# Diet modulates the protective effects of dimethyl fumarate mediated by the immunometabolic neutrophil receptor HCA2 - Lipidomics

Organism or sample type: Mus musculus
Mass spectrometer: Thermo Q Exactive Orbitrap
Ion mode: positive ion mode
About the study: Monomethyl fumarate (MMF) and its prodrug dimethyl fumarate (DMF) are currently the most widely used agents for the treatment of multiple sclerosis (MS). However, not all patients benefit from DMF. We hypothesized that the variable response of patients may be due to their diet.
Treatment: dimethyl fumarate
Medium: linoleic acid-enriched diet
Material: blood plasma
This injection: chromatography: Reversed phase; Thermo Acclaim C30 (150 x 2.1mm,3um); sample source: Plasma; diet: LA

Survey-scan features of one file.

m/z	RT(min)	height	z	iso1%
1126.623	16.73	2.8e5	-	-
781.556	16.73	2.3e5	-	-
437.362	16.73	2.1e5	-	-
1652.374	16.77	1.2e7	1	104
1459.288	16.77	5.7e6	1	94
1630.392	16.77	4.7e6	1	114
1245.531	16.77	4.0e6	2	76
973.657	16.77	3.9e6	1	53
853.654	16.77	2.1e6	-	-
1041.645	16.77	2.1e6	1	58
1280.026	16.77	1.9e6	-	-
1720.361	16.77	1.9e6	-	-
838.183	16.77	1.7e6	-	-
1279.023	16.77	1.4e6	-	-
919.690	16.77	1.4e6	-	-
778.608	16.77	1.4e6	1	47
922.659	16.77	1.3e6	1	50
1109.633	16.77	1.3e6	1	62
895.640	16.77	1.0e6	1	55
1347.512	16.77	1.0e6	-	-
1313.017	16.77	9.9e5	1	112
872.177	16.77	8.7e5	-	-
987.674	16.77	8.2e5	1	48
1348.013	16.77	8.0e5	-	-
906.172	16.77	7.3e5	-	-
937.608	16.77	6.9e5	-	-
1177.620	16.77	6.7e5	1	68
990.647	16.77	5.5e5	1	65
855.658	16.77	5.4e5	-	-
874.749	16.77	5.4e5	1	55
1123.651	16.77	5.1e5	1	59
963.628	16.77	4.8e5	1	64
1415.499	16.77	4.4e5	-	-
798.694	16.77	3.6e5	-	-
939.662	16.77	3.3e5	2	109
1058.631	16.77	3.2e5	1	59
1125.830	16.77	2.4e5	-	-
832.582	16.77	2.3e5	1	77
899.655	16.77	2.0e5	-	-
844.678	16.84	5.0e6	1	52
866.660	16.84	1.2e6	1	47
1055.661	16.84	5.8e5	1	68
904.715	16.84	5.8e5	1	64
830.689	16.84	5.4e5	-	-
1031.615	16.84	3.6e5	1	62
934.648	16.84	3.2e5	-	-
986.777	16.84	2.4e5	-	-
1099.605	16.84	2.1e5	1	88
1048.795	16.89	1.0e6	1	67
1074.812	16.89	3.6e5	1	101
998.756	16.89	3.3e5	-	-
1527.269	16.89	2.9e5	-	-
1719.362	16.89	2.4e5	-	-
1150.840	16.89	2.0e5	-	-
773.659	16.89	1.9e5	-	-
632.634	16.93	1.3e7	1	44
1649.374	16.93	5.6e6	1	99
1646.370	16.93	3.5e6	1	104
614.624	16.93	2.0e6	1	46
902.665	16.93	1.2e6	1	49
1624.390	16.93	8.5e5	1	107
786.638	16.93	6.6e5	-	-
1038.644	16.93	5.5e5	1	61
1717.359	16.93	4.5e5	-	-
970.652	16.93	2.7e5	1	62
835.601	16.93	2.7e5	-	-
1246.609	16.93	2.5e5	-	-
753.580	16.97	5.7e5	1	50
881.719	16.97	3.8e5	1	26
866.705	16.97	3.3e5	1	67
1106.630	16.97	3.2e5	-	-
892.638	16.97	2.9e5	-	-
682.671	16.97	2.5e5	-	-
1552.280	16.97	2.5e5	-	-
675.555	17.01	6.7e6	1	45
672.628	17.01	5.4e6	1	46
650.646	17.01	5.3e6	1	45
670.599	17.01	4.1e6	1	43
920.313	17.01	4.0e6	1	87
630.620	17.01	9.4e5	-	-
1325.193	17.01	8.0e5	1	84
916.678	17.01	7.1e5	1	60
453.394	17.01	6.8e5	1	33
648.631	17.01	5.2e5	1	51
1488.245	17.01	4.3e5	-	-
1484.316	17.01	4.0e5	-	-
1328.120	17.01	3.0e5	-	-
467.410	17.01	2.7e5	1	46
1323.175	17.01	2.6e5	-	-
698.630	17.01	2.5e5	-	-
717.605	17.01	2.4e5	1	38
640.625	17.01	2.4e5	1	41
662.607	17.01	2.2e5	-	-
950.760	17.01	2.0e5	1	75
894.697	17.05	4.5e6	1	59
739.586	17.05	4.4e6	1	51
734.631	17.05	3.3e6	1	47
517.426	17.05	5.8e5	1	39
691.529	17.05	5.1e5	1	52
755.560	17.05	4.5e5	1	64
